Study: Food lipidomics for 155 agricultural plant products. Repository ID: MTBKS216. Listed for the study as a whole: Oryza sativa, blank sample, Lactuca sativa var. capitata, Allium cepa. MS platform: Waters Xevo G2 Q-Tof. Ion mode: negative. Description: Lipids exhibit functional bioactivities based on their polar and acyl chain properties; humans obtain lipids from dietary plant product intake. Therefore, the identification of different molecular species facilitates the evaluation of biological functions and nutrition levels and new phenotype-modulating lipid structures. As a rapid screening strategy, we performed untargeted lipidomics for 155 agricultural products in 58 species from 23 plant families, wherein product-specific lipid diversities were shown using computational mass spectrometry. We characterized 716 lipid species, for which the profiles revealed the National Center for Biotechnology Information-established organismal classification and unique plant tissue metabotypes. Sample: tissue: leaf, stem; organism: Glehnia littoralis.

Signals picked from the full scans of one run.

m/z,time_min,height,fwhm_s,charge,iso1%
794.543,5.09,2.3e2,8,-,-
868.549,5.09,2.1e2,4,-,-
604.421,5.09,1.9e2,5,-,-
530.427,5.10,8.2e2,5,-,-
197.809,5.10,5.9e2,8,-,-
668.252,5.10,5.1e2,3,-,-
611.458,5.10,3.9e2,5,-,-
603.466,5.10,3.3e2,4,-,-
796.590,5.10,2.3e2,5,-,-
160.839,5.10,2.1e2,6,-,-
571.391,5.11,8.6e2,6,-,-
621.345,5.11,6.6e2,2,-,-
803.562,5.11,6.0e2,6,-,-
107.027,5.11,2.9e2,8,-,-
159.976,5.12,5.8e2,7,-,-
952.526,5.12,3.5e2,3,-,-
134.895,5.12,3.0e2,4,-,-
637.499,5.12,2.9e2,7,-,-
121.041,5.12,2.0e2,6,-,-
544.441,5.12,5.8e2,5,-,-
755.556,5.12,1.8e2,5,-,-
611.568,5.13,4.6e2,3,-,-
195.813,5.14,5.4e2,4,-,-
849.620,5.14,3.6e2,5,-,-
811.615,5.14,3.5e2,5,-,-
985.518,5.14,1.9e2,4,-,-
521.461,5.15,6.1e2,3,-,-
696.481,5.15,3.8e2,2,-,-
997.540,5.15,2.2e2,6,-,-
763.589,5.16,4.7e2,8,-,-
532.442,5.16,3.9e2,5,-,-
693.460,5.16,3.1e2,2,-,-
831.607,5.16,2.8e2,2,-,-
698.480,5.16,1.9e2,3,-,-
672.467,5.17,7.3e2,2,-,-
970.517,5.17,6.4e2,7,-,-
153.871,5.17,5.0e2,4,-,-
164.838,5.17,2.1e2,5,-,-
529.428,5.18,8.1e2,5,-,-
716.591,5.18,7.0e2,3,-,-
501.432,5.18,5.8e2,4,1,51
826.565,5.18,3.8e2,11,-,-
195.809,5.19,8.2e2,13,-,-
980.545,5.19,4.2e2,8,-,-
162.842,5.19,3.4e2,10,-,-
958.543,5.21,8.2e2,9,-,-
1031.562,5.21,7.5e2,5,1,86
1055.510,5.21,6.9e2,8,-,-
1074.604,5.21,6.5e2,8,-,-
968.536,5.21,4.6e2,8,-,-
982.519,5.21,4.2e2,10,-,-
1546.132,5.21,3.6e2,7,-,-
937.945,5.24,7.1e2,8,-,-
1049.517,5.24,6.4e2,7,-,-
990.493,5.24,5.4e2,11,-,-
995.548,5.24,4.0e2,9,-,-
299.201,5.24,2.2e2,7,-,-
1014.565,5.26,6.7e2,8,-,-
1096.481,5.26,5.8e2,5,-,-
985.541,5.26,5.7e2,7,-,-
1019.563,5.26,5.1e2,7,-,-
983.545,5.26,4.2e2,8,-,-
1023.526,5.28,8.5e2,9,-,-
219.842,5.28,7.6e2,9,-,-
981.539,5.28,6.3e2,9,-,-
842.589,5.32,8.2e2,14,-,-
779.596,5.32,6.6e2,6,-,-
130.039,5.32,4.9e2,7,-,-
1045.696,5.34,3.9e2,5,-,-
601.455,5.34,3.7e2,4,-,-
144.923,5.34,2.3e2,11,-,-
142.884,5.35,3.6e2,13,-,-
1051.705,5.36,8.7e2,5,1,74
815.590,5.37,6.2e2,3,-,-
299.207,5.37,4.7e2,4,-,-
1053.728,5.38,3.5e2,4,-,-
690.580,5.39,8.6e2,5,1,64
669.453,5.39,5.1e2,6,-,-
219.846,5.39,3.7e2,6,-,-
734.466,5.39,2.9e2,5,-,-
781.614,5.40,8.6e2,6,-,-
814.597,5.40,5.0e2,2,-,-
544.453,5.40,4.8e2,4,-,-
136.053,5.40,4.1e2,2,-,-
673.490,5.40,3.9e2,3,-,-
818.588,5.40,3.4e2,1,-,-
655.602,5.40,3.0e2,2,-,-
101.936,5.40,2.2e2,3,-,-
221.844,5.40,2.1e2,2,-,-
799.583,5.40,7.6e2,3,-,-
864.644,5.40,7.2e2,5,-,-
477.431,5.40,6.6e2,5,-,-
545.454,5.40,5.3e2,5,-,-
822.575,5.40,4.3e2,3,-,-
817.578,5.40,4.0e2,2,-,-
986.658,5.40,3.4e2,3,-,-
718.613,5.40,2.9e2,3,-,-
121.039,5.40,2.0e2,7,-,-
858.617,5.40,6.9e2,9,-,-
843.599,5.40,6.2e2,9,1,57
696.471,5.40,4.5e2,4,-,-
864.661,5.40,4.2e2,7,-,-
691.591,5.40,3.5e2,3,-,-
123.055,5.40,2.0e2,3,-,-
730.594,5.41,5.9e2,1,-,-
697.479,5.41,5.6e2,14,1,34
815.576,5.41,3.5e2,1,-,-
144.923,5.41,3.3e2,6,-,-
816.590,5.41,2.2e2,4,-,-
890.682,5.41,5.5e2,3,-,-
134.033,5.41,3.5e2,3,-,-
830.580,5.41,2.9e2,10,-,-
324.711,5.41,2.8e2,7,-,-
699.491,5.41,2.4e2,10,-,-
714.620,5.42,5.5e2,3,-,-
796.572,5.42,7.4e2,2,-,-
673.577,5.42,5.5e2,2,-,-
863.654,5.42,5.1e2,3,-,-
782.614,5.42,4.9e2,3,-,-
684.615,5.42,3.6e2,5,-,-
705.602,5.42,2.2e2,2,-,-
673.565,5.43,5.1e2,5,-,-
698.633,5.43,3.9e2,3,-,-
191.019,5.43,2.7e2,8,-,-
859.619,5.43,2.6e2,9,-,-
322.720,5.43,2.2e2,11,-,-
197.804,5.43,6.8e2,8,-,-
636.593,5.43,6.0e2,4,-,-
696.482,5.43,5.7e2,9,-,-
674.578,5.43,4.7e2,3,-,-
673.470,5.43,4.7e2,7,-,-
199.804,5.46,5.4e2,7,-,-
195.811,5.49,7.5e2,12,-,-
495.449,5.49,5.3e2,5,-,-
974.721,5.49,4.3e2,8,-,-
320.717,5.49,3.4e2,7,-,-
892.625,5.51,5.0e2,14,-,-
954.523,5.52,6.9e2,10,-,-
897.582,5.52,2.6e2,8,-,-
995.558,5.52,2.4e2,10,-,-
951.545,5.54,7.8e2,10,-,-
927.514,5.54,5.8e2,9,-,-
134.896,5.54,5.7e2,9,-,-
861.597,5.54,2.1e2,8,-,-
1051.508,5.57,5.6e2,9,1,76
781.606,5.60,6.9e2,5,-,-
148.051,5.60,3.4e2,7,-,-
639.478,5.60,3.0e2,8,-,-
731.603,5.65,4.2e2,7,-,-
1054.713,5.65,3.1e2,3,-,-
491.446,5.65,2.0e2,2,-,-
883.651,5.65,7.2e2,5,-,-
601.443,5.65,3.9e2,4,-,-
1053.730,5.66,4.6e2,8,-,-
783.598,5.66,2.0e2,3,-,-
571.476,5.67,6.6e2,4,-,-
650.612,5.67,5.3e2,3,-,-
879.649,5.67,3.0e2,4,-,-
1043.789,5.67,2.6e2,4,-,-
903.681,5.67,2.6e2,3,-,-
844.616,5.69,7.0e2,2,-,-
1031.729,5.69,3.7e2,3,-,-
898.649,5.69,6.7e2,4,-,-
673.484,5.69,6.0e2,3,-,-
715.614,5.69,3.6e2,3,-,-
811.595,5.70,7.7e2,4,-,-
136.053,5.70,3.2e2,3,-,-
692.425,5.70,2.4e2,2,-,-
819.582,5.70,2.0e2,3,-,-
926.685,5.70,1.9e2,4,-,-
818.598,5.70,3.1e2,2,-,-
745.620,5.71,7.4e2,4,-,-
1019.694,5.71,6.1e2,2,-,-
1080.753,5.71,5.4e2,2,-,-
633.507,5.71,2.7e2,2,-,-
817.585,5.71,2.5e2,3,-,-
899.645,5.71,2.3e2,3,-,-
613.451,5.72,8.1e2,3,-,-
195.811,5.72,6.4e2,7,-,-
159.977,5.72,5.7e2,11,-,-
699.494,5.72,2.1e2,8,-,-
884.640,5.72,6.1e2,4,1,67
719.597,5.72,5.2e2,3,-,-
1046.715,5.72,4.5e2,2,1,33
148.051,5.72,1.8e2,2,-,-
1079.749,5.73,6.0e2,2,-,-
669.445,5.73,4.3e2,1,-,-
322.717,5.73,3.8e2,3,-,-
130.042,5.73,3.0e2,3,-,-
779.601,5.73,2.8e2,1,-,-
1085.794,5.73,2.1e2,3,-,-
824.615,5.74,5.0e2,7,-,-
1002.722,5.74,2.2e2,2,-,-
825.622,5.74,6.1e2,7,-,-
1044.702,5.74,5.4e2,2,-,-
979.744,5.74,3.4e2,3,-,-
1002.747,5.74,2.9e2,4,-,-
670.461,5.74,2.8e2,3,-,-
1053.733,5.75,6.8e2,5,-,-
870.705,5.75,6.7e2,4,1,56
